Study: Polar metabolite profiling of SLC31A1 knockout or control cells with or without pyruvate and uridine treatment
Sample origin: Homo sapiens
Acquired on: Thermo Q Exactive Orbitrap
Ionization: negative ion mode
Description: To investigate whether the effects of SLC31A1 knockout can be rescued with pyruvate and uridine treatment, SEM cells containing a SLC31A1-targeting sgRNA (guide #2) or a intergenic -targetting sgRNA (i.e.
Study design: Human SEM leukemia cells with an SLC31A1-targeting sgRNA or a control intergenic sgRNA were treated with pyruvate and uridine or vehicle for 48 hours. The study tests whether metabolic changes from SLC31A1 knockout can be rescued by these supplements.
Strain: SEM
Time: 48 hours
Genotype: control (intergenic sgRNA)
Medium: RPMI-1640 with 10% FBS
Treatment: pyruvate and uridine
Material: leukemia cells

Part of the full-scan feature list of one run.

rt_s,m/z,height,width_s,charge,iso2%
425,230.010,8.2e5,16,1,-
425,120.070,6.4e5,16,-,-
425,460.078,5.3e5,21,-,-
425,241.020,4.3e5,15,-,-
425,83.014,3.7e5,61,-,-
425,397.041,2.9e5,14,-,-
425,317.052,1.9e5,22,-,-
425,200.056,1.9e5,24,-,-
425,563.107,1.5e5,13,1,-
425,125.002,1.3e5,21,-,-
425,431.065,1.1e5,15,-,-
425,124.988,1.0e5,7,-,-
425,164.028,1.0e5,9,-,-
425,233.067,9.3e4,15,-,-
425,549.985,7.7e4,12,-,-
425,423.079,7.6e4,13,-,-
425,309.084,7.5e4,6,-,-
425,410.057,7.3e4,3,-,-
425,260.049,6.9e4,9,-,-
426,249.062,1.4e6,37,-,-
426,389.090,1.5e5,8,-,-
427,217.035,6.8e5,39,-,-
427,233.047,6.4e5,9,-,-
427,199.025,2.8e5,16,-,-
427,159.030,2.8e5,36,-,-
427,368.010,2.7e5,36,-,-
427,485.078,1.6e5,21,1,-
427,251.077,1.4e5,23,-,-
427,303.072,1.3e5,40,-,-
427,454.092,1.2e5,20,-,-
427,216.015,1.1e5,7,-,-
427,179.056,1.1e5,12,-,-
427,171.139,1.0e5,6,-,-
427,286.061,1.0e5,24,-,-
427,144.002,1.0e5,6,-,-
427,112.012,1.0e5,7,-,-
427,260.951,9.2e4,14,-,-
427,151.040,8.2e4,6,-,-
427,227.020,8.1e4,7,-,-
427,345.064,7.1e4,13,-,-
